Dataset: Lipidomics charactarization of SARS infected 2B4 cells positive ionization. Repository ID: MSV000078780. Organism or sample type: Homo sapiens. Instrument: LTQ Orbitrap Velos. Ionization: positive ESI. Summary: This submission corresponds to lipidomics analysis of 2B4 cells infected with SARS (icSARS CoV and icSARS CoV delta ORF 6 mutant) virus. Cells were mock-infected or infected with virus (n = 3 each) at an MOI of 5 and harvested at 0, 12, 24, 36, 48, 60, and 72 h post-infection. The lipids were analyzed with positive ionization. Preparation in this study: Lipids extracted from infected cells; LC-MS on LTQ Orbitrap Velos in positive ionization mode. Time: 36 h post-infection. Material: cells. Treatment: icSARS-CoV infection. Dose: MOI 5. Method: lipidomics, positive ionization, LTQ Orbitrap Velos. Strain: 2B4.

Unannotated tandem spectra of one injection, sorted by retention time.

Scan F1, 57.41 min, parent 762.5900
DOMINANT: 184.0120
INTERMEDIATE: 185.0045, 577.5541
MINOR: 186.0104, 621.6382

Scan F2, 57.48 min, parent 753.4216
DOMINANT: 361.3163, 379.3529, 392.2885, 393.2928
INTERMEDIATE: 339.9564, 735.7933, 736.4703
MINOR: 362.2558, 364.2466, 709.5544

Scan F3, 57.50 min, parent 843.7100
DOMINANT: 184.0215
INTERMEDIATE: 185.0196, 825.7400
MINOR: 186.0053, 459.3282, 505.2273, 658.6600, 784.6016, 785.6473, 824.7509

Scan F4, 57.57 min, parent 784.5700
DOMINANT: 184.0005, 392.2704
INTERMEDIATE: 390.2611, 393.3026, 446.3536, 724.5338, 725.5294, 766.6221
MINOR: 448.3698, 643.6325

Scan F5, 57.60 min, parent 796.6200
DOMINANT: 184.0328, 737.6114
INTERMEDIATE: 655.6148
MINOR: 185.0051, 459.2653, 523.4858, 551.4844, 616.6511, 634.7026, 779.5441

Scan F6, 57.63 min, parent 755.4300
DOMINANT: 379.3711, 381.4044, 738.2150
INTERMEDIATE: 341.9929, 361.3498, 362.4070, 380.3987
MINOR: 392.3141, 614.6741, 696.5064

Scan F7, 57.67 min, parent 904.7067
DOMINANT: 183.9977
MINOR: 574.6060, 592.5671, 603.6691, 605.6827, 721.6607, 763.7502, 768.6771, 886.8575, 887.7903

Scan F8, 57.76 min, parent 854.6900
DOMINANT: 183.9844
INTERMEDIATE: 713.6542
MINOR: 185.0611, 655.6448, 794.6055, 795.5771, 796.6509, 836.7125, 837.6283

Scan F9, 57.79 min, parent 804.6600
DOMINANT: 183.9937
INTERMEDIATE: 184.9897
MINOR: 185.9953, 420.2747, 605.5745, 663.6489, 680.6572, 745.5340, 786.6848, 804.6531

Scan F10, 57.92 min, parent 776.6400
DOMINANT: 184.0126
INTERMEDIATE: 385.2670, 392.2939, 591.5757
MINOR: 185.0042, 387.2740, 390.2691, 577.5654, 635.6186, 758.5735

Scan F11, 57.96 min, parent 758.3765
DOMINANT: 184.0211
INTERMEDIATE: 364.2080, 392.2701, 420.3322, 740.6204, 758.3837
MINOR: 339.2637, 367.3420, 395.3152, 698.5345

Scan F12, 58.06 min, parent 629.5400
DOMINANT: 341.2920
INTERMEDIATE: 342.3055, 343.3150, 345.2603
MINOR: 264.2577, 267.2433, 271.2325, 289.2314, 611.4487, 612.5485

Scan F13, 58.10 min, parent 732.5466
DOMINANT: 184.0269
INTERMEDIATE: 392.2830
MINOR: 341.2749, 364.2449, 393.3239, 394.2750, 420.3167, 591.6606, 714.5516

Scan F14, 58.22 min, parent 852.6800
DOMINANT: 711.6678
INTERMEDIATE: 184.0205
MINOR: 653.5771, 712.3859, 792.6545, 793.7119, 794.6679

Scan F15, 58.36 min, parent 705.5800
DOMINANT: 184.0207
INTERMEDIATE: 579.3952
MINOR: 184.9635, 453.2380, 580.3138, 687.6116, 705.5867

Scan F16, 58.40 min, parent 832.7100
DOMINANT: 670.6881
INTERMEDIATE: 355.0515, 669.7135
MINOR: 184.0002, 281.0012, 356.0599, 429.0701, 503.0771, 668.6904, 814.8931

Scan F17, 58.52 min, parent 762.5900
DOMINANT: 184.0023
INTERMEDIATE: 185.0162, 577.5405
MINOR: 186.0000, 378.2638, 621.5016

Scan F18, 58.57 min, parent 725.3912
DOMINANT: 351.3375, 364.2480, 365.2574, 666.5184
INTERMEDIATE: 361.2826, 362.2674, 707.6105, 708.4072
MINOR: 333.3107, 601.5977

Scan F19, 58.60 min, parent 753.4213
DOMINANT: 379.3493
INTERMEDIATE: 339.9598, 361.3240, 392.2714, 393.2778, 735.7421, 736.4238
MINOR: 362.2529, 364.2476, 709.5461

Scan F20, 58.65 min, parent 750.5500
DOMINANT: 184.0718
INTERMEDIATE: 185.0753
MINOR: 186.0760, 387.2860

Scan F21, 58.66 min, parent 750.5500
DOMINANT: 364.2624, 390.2637
INTERMEDIATE: 184.0173, 361.2431, 387.2871, 392.2727, 609.5571, 732.5361
MINOR: 359.3495, 365.2434

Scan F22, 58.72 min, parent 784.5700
DOMINANT: 184.0104
INTERMEDIATE: 392.2803, 724.5569, 725.5403
MINOR: 390.2617, 393.3042, 446.3903, 448.3804, 643.6049, 766.6387

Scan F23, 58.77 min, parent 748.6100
DOMINANT: 184.0055
INTERMEDIATE: 364.2479
MINOR: 184.9703, 186.0212, 385.2575, 390.2911, 563.5512, 607.6042, 730.5512

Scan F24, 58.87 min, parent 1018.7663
DOMINANT: 882.6081, 933.6902
INTERMEDIATE: 281.1280, 658.7327, 690.3978, 771.6848, 844.7552, 911.5094, 972.8042, 1001.3691

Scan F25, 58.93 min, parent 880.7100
DOMINANT: 184.0142, 880.7120
INTERMEDIATE: 621.5249, 739.7292
MINOR: 286.9115, 579.6739, 793.5294, 821.7325, 862.7199, 863.5790

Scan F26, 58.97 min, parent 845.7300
DOMINANT: 184.0343
INTERMEDIATE: 185.0387
MINOR: 186.0086, 507.3043, 585.6646, 660.6359, 683.7277, 786.7034, 826.8205, 827.7504

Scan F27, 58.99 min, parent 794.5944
DOMINANT: 184.0046, 653.5703
INTERMEDIATE: 264.2301, 614.6425, 735.5398
MINOR: 184.9020, 521.4843, 523.4810, 616.7238, 632.6511

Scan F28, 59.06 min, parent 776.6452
DOMINANT: 184.0410
INTERMEDIATE: 392.3184
MINOR: 185.0137, 385.2833, 387.3238, 390.2893, 577.5792, 591.5717, 635.6560, 758.6668

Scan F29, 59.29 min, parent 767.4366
DOMINANT: 184.0193, 393.3715, 626.5533
INTERMEDIATE: 375.3541, 707.5374, 708.5316, 750.5362
MINOR: 339.9596, 625.6039, 749.7177

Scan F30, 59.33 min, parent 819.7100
DOMINANT: 184.0230
INTERMEDIATE: 185.0247, 801.8090
MINOR: 185.9873, 463.2152, 634.6055, 760.6876, 761.5919, 802.6599

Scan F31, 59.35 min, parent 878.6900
DOMINANT: 183.9980, 737.6803
INTERMEDIATE: 577.5021, 579.5657, 605.5876
MINOR: 578.5055, 761.6327, 791.6439, 819.5930, 861.7727

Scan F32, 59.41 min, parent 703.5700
DOMINANT: 184.0155
INTERMEDIATE: 685.5847
MINOR: 339.3146, 340.3348, 364.2571, 365.2342

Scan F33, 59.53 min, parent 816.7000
DOMINANT: 184.0177
INTERMEDIATE: 675.7520, 798.7343
MINOR: 185.0000, 631.5643, 654.7071, 757.5389, 797.7609

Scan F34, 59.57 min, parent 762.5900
DOMINANT: 184.0024
INTERMEDIATE: 184.9822, 577.5471
MINOR: 186.0114, 378.2538, 621.5842

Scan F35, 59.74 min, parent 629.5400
DOMINANT: 341.2882
INTERMEDIATE: 264.2286, 342.2847, 343.2978, 345.2679
MINOR: 267.2528, 271.2054, 289.2048, 292.2610, 611.5961

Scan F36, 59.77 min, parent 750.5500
DOMINANT: 364.2488, 390.2575
INTERMEDIATE: 184.0248, 361.3398, 387.2785, 392.2935, 609.5848, 732.5837
MINOR: 359.2433, 365.2711

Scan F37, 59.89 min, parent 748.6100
DOMINANT: 184.0068, 364.2491
INTERMEDIATE: 385.2531, 607.5914
MINOR: 184.9818, 186.0492, 390.2501, 563.5594, 705.5298, 730.5317

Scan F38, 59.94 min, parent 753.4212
DOMINANT: 361.3106, 379.3390, 392.2723, 393.2734
INTERMEDIATE: 339.9584, 362.2441, 612.5535, 735.6636, 736.4894
MINOR: 364.2709

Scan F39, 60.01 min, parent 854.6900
DOMINANT: 183.9911, 713.6470
INTERMEDIATE: 796.6115, 854.6896
MINOR: 184.9745, 655.6605, 794.7201, 795.6241, 819.5835, 837.5830

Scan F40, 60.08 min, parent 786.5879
DOMINANT: 184.0156, 392.2617
INTERMEDIATE: 395.3464, 448.3501, 768.6739
MINOR: 339.2508, 364.2448, 392.9042, 420.3098, 474.3604

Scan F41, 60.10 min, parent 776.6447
DOMINANT: 183.9981
INTERMEDIATE: 392.2660, 591.5670
MINOR: 184.9843, 385.2490, 387.2826, 390.2632, 577.5404, 635.5434, 758.5753

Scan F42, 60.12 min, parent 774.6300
DOMINANT: 184.0325
INTERMEDIATE: 633.6118
MINOR: 185.0102, 385.3096, 390.2821, 589.5600, 731.5450, 756.5419

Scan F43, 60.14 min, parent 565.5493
DOMINANT: 309.2672
INTERMEDIATE: 155.0987, 169.1228, 183.1167, 197.1581, 239.1754, 253.1960, 291.2719, 297.2383
MINOR: 127.0429

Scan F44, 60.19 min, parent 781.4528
DOMINANT: 407.3928
INTERMEDIATE: 389.4088, 656.6801, 764.3399
MINOR: 184.0239, 339.9747, 392.3012, 657.6971, 721.5097, 722.6119

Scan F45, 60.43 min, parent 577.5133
DOMINANT: 239.1839, 265.2075
INTERMEDIATE: 247.2137, 321.2392, 503.4525
MINOR: 149.0717, 165.2136, 237.1878, 559.5078, 569.1335

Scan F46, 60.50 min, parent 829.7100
DOMINANT: 184.0127
INTERMEDIATE: 667.7042, 688.6736, 811.7136
MINOR: 184.9853, 630.6364, 666.7057, 770.5128, 771.5974

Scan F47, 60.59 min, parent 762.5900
DOMINANT: 183.9996
INTERMEDIATE: 184.9842, 577.5166
MINOR: 185.9944, 621.5994

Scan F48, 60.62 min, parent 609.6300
DOMINANT: 268.2980, 269.3011, 591.6222
INTERMEDIATE: 340.3548, 341.3581
MINOR: 97.1006, 111.1162, 286.3082, 287.3117, 590.6193

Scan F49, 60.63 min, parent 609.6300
DOMINANT: 591.6718
INTERMEDIATE: 268.2799, 269.2747
MINOR: 286.2918, 287.2762, 340.3665, 341.3549, 355.0347, 590.7112, 592.7729

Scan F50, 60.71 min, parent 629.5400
DOMINANT: 341.2839
INTERMEDIATE: 342.2747, 343.2822, 345.2495
MINOR: 163.1546, 267.2358, 271.1858, 289.2790, 611.6981, 612.5880

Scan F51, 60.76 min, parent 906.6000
DOMINANT: 184.0178, 770.6241
INTERMEDIATE: 429.2315, 646.5740, 765.7165, 821.6464, 847.7141
MINOR: 605.5728, 819.6238, 888.7984

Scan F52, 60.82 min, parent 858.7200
DOMINANT: 184.0182, 696.7505
MINOR: 185.0627, 283.0009, 577.6730, 599.5898, 673.6489, 717.7296, 771.5170, 799.5966

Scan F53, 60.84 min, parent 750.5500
DOMINANT: 364.2354, 390.2659
INTERMEDIATE: 361.2230, 387.2661, 392.2362, 609.5770, 732.5547
MINOR: 183.9875, 359.2364, 365.1780

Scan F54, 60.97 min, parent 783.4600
DOMINANT: 723.5470, 724.5349
INTERMEDIATE: 184.0155, 407.4359, 599.5199, 600.5482
MINOR: 408.4437, 409.4189, 765.8132, 766.5952

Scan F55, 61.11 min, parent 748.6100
DOMINANT: 184.0334, 364.2615
INTERMEDIATE: 385.2852, 607.6305
MINOR: 184.9746, 186.0399, 390.2870, 563.5579, 705.5217, 730.5748

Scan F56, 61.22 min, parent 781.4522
DOMINANT: 407.3873
INTERMEDIATE: 389.3789, 656.7479, 657.7557, 763.9824, 764.5997
MINOR: 339.9407, 393.3477, 721.5615, 722.5180

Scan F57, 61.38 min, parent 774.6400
DOMINANT: 184.0039
MINOR: 184.9008, 385.3141, 390.2750, 589.6567, 633.6099, 731.5103, 756.5700

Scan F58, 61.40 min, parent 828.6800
DOMINANT: 184.0138
INTERMEDIATE: 629.5806, 687.6672
MINOR: 576.4600, 628.6025, 643.5344, 666.6620, 769.5448, 770.5966, 810.7619

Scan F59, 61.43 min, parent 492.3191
DOMINANT: 475.3102
INTERMEDIATE: 436.2389, 474.3018
MINOR: 418.3772, 435.3809, 483.3094, 484.1363

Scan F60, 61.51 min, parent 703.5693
DOMINANT: 184.0033
INTERMEDIATE: 364.2367, 685.5789
MINOR: 184.8130, 339.3482, 340.2797, 365.2120, 605.5153

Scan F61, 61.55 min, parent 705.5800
DOMINANT: 184.0355
MINOR: 184.9134, 579.3823, 687.6283

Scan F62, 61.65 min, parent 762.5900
DOMINANT: 184.0024
INTERMEDIATE: 185.0169, 577.5680
MINOR: 186.0202, 378.3416, 621.6456, 762.5967

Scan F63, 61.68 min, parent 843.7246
DOMINANT: 184.0005, 681.7369
INTERMEDIATE: 825.6770
MINOR: 459.3044, 505.2358, 658.6244, 680.7865, 719.7617, 784.6625, 785.6534

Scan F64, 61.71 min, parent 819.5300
DOMINANT: 184.0016, 463.4001
INTERMEDIATE: 184.9782, 445.4615
MINOR: 634.6169, 695.6116, 759.5446, 800.7661, 801.7706, 802.5303

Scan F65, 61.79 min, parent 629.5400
DOMINANT: 341.2680
INTERMEDIATE: 342.2781, 343.2831, 345.2511
MINOR: 264.2164, 267.2414, 271.2010, 289.2676, 555.5424, 611.4249

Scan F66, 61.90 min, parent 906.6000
DOMINANT: 184.0478
INTERMEDIATE: 646.6077, 888.7133
MINOR: 578.4022, 605.8074, 607.7315, 765.8145, 770.8136, 821.7460, 847.6564

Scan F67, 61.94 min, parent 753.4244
DOMINANT: 379.3438, 392.2604, 393.2718
INTERMEDIATE: 361.2836, 362.2364, 364.2522, 697.6167, 735.6407, 736.4254
MINOR: 612.6517

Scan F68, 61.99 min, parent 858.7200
DOMINANT: 184.0364, 696.7267
INTERMEDIATE: 282.9985, 599.5466, 841.7368, 858.7169
MINOR: 185.0157, 601.6028, 673.6400, 771.5767

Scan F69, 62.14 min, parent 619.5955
DOMINANT: 345.3223, 363.3357, 602.3776
INTERMEDIATE: 601.6473
MINOR: 149.0541, 247.2073, 279.2949, 297.1989, 373.4194, 603.4327

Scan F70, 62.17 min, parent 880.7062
DOMINANT: 183.9905
INTERMEDIATE: 579.5237, 739.7036, 821.7057
MINOR: 580.5148, 581.5618, 605.6669, 621.5570, 793.5333, 863.7657

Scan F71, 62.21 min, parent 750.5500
DOMINANT: 364.2377, 390.2456
INTERMEDIATE: 361.2530, 387.2498, 392.2728, 609.5449, 732.5710
MINOR: 184.0220, 359.2444, 365.2803

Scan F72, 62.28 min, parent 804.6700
DOMINANT: 183.9979, 605.5690
INTERMEDIATE: 663.5571, 745.5733
MINOR: 184.9015, 533.4612, 619.5895, 621.5616, 746.5568, 786.7762

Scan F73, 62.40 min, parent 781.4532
DOMINANT: 407.4097
INTERMEDIATE: 389.3960, 392.2875, 640.6629, 656.6819, 721.5494, 722.5203, 763.8349, 764.5167
MINOR: 657.6639

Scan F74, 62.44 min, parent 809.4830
DOMINANT: 435.4435
INTERMEDIATE: 417.4507, 749.5616, 792.3532
MINOR: 184.0123, 339.9904, 625.5493, 750.5748

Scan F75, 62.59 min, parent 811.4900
DOMINANT: 435.4539, 436.4636, 437.4658
INTERMEDIATE: 184.0339, 417.4347, 418.4725, 419.4495, 751.5458, 752.6055, 794.5367

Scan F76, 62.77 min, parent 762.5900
DOMINANT: 184.0069
INTERMEDIATE: 184.9904, 577.5479
MINOR: 186.0146, 378.2712, 621.6516, 762.5806

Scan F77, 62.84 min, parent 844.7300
DOMINANT: 184.0214
INTERMEDIATE: 659.6137, 703.7136, 826.8202
MINOR: 184.9560, 506.2782, 785.6547, 825.9204, 827.6728, 844.7177

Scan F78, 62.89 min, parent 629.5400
DOMINANT: 341.2922
INTERMEDIATE: 342.2957, 343.2990, 345.2755
MINOR: 267.2161, 271.2211, 289.2724, 555.6385, 611.5405, 612.4916

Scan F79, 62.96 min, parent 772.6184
DOMINANT: 184.0666
INTERMEDIATE: 631.5948
MINOR: 504.4454, 578.6331, 713.6478, 729.5384, 730.6031, 754.5770, 755.6691

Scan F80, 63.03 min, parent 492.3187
DOMINANT: 475.3290
INTERMEDIATE: 436.3026
MINOR: 419.3893, 456.4850, 474.4229, 476.4356, 483.4693

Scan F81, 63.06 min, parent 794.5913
DOMINANT: 183.9755, 653.5681
INTERMEDIATE: 523.4746, 735.5218
MINOR: 495.4149, 521.5405, 537.4688, 549.4974, 614.6765, 670.7236

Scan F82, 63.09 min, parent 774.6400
DOMINANT: 184.0018
INTERMEDIATE: 390.2803, 731.5408
MINOR: 184.9331, 385.2422, 589.6651, 633.5673, 732.5585, 756.7199, 774.6375

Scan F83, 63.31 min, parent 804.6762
DOMINANT: 184.0067, 605.5947
MINOR: 184.8829, 420.4359, 533.5318, 619.6601, 663.6016, 745.5325, 746.5287, 787.5020

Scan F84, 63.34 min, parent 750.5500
DOMINANT: 364.2324, 390.2673
INTERMEDIATE: 361.2484, 387.2765, 392.2731, 732.5225
MINOR: 184.0842, 359.2073, 365.2944, 609.5456

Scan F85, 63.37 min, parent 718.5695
DOMINANT: 183.9941, 577.5457
MINOR: 478.2828, 700.5404

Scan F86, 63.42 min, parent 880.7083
DOMINANT: 184.0246, 579.4795
INTERMEDIATE: 605.5475, 607.6151, 621.5953, 739.6834, 821.6802, 837.6536, 863.6999
MINOR: 793.5427

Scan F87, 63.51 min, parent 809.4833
DOMINANT: 435.4457, 749.5693
INTERMEDIATE: 184.0117, 417.4297, 750.5674, 792.5173
MINOR: 339.9659, 625.5660, 684.7781, 791.8691

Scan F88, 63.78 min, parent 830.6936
DOMINANT: 184.0301, 689.7067
MINOR: 184.8780, 575.6321, 631.7081, 668.7668, 771.5305, 772.5714, 812.8180, 813.7540

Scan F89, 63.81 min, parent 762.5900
DOMINANT: 184.0244
INTERMEDIATE: 184.9988, 577.5317
MINOR: 186.0143, 378.2700, 621.6700, 744.6065

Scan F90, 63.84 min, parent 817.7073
DOMINANT: 184.0007
MINOR: 184.9570, 632.6646, 676.7358, 703.4790, 758.5524, 759.5699, 799.7077, 800.7009, 801.6003

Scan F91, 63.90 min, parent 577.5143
DOMINANT: 577.5219
INTERMEDIATE: 239.1597, 265.2021
MINOR: 237.1818, 247.1787, 321.2460, 503.5726, 521.4790, 559.5302, 569.1151

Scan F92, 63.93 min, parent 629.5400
DOMINANT: 341.2986
INTERMEDIATE: 342.2844, 343.2825, 345.2486
MINOR: 163.1054, 267.2392, 271.2021, 289.2427, 555.6212, 611.6690

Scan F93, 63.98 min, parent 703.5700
DOMINANT: 183.9874
INTERMEDIATE: 364.2382, 685.6017
MINOR: 339.3121, 340.2674, 365.2264

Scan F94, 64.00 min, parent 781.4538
DOMINANT: 407.3940, 722.4928
INTERMEDIATE: 389.3435, 392.3058, 510.4528, 640.5696, 656.6426, 721.4940, 763.8747, 764.5850

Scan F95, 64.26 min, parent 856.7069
DOMINANT: 184.0185
MINOR: 537.5543, 581.6183, 715.7075, 769.5809, 770.6050, 797.5981, 798.6661, 838.7816, 839.7873

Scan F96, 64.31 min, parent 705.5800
DOMINANT: 184.0181
MINOR: 185.0415, 579.3677, 687.6413

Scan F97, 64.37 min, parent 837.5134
DOMINANT: 463.4902
INTERMEDIATE: 445.4784, 652.5931, 778.6522
MINOR: 184.0127, 339.9778, 565.5901, 651.5574, 777.5605, 820.3656

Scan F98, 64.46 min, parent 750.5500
DOMINANT: 364.2502, 390.2678
INTERMEDIATE: 361.2663, 387.2820, 392.3034, 609.5684, 732.5422
MINOR: 184.0419, 359.2470, 365.2716

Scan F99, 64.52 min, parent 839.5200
DOMINANT: 463.4709, 464.4804, 465.4668
INTERMEDIATE: 445.4755, 446.4652, 447.4694, 654.5974, 779.6479, 780.6578, 822.4719

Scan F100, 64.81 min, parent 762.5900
DOMINANT: 184.0054
INTERMEDIATE: 184.9919, 577.5667
MINOR: 186.0221, 378.2777, 621.6406, 744.6420
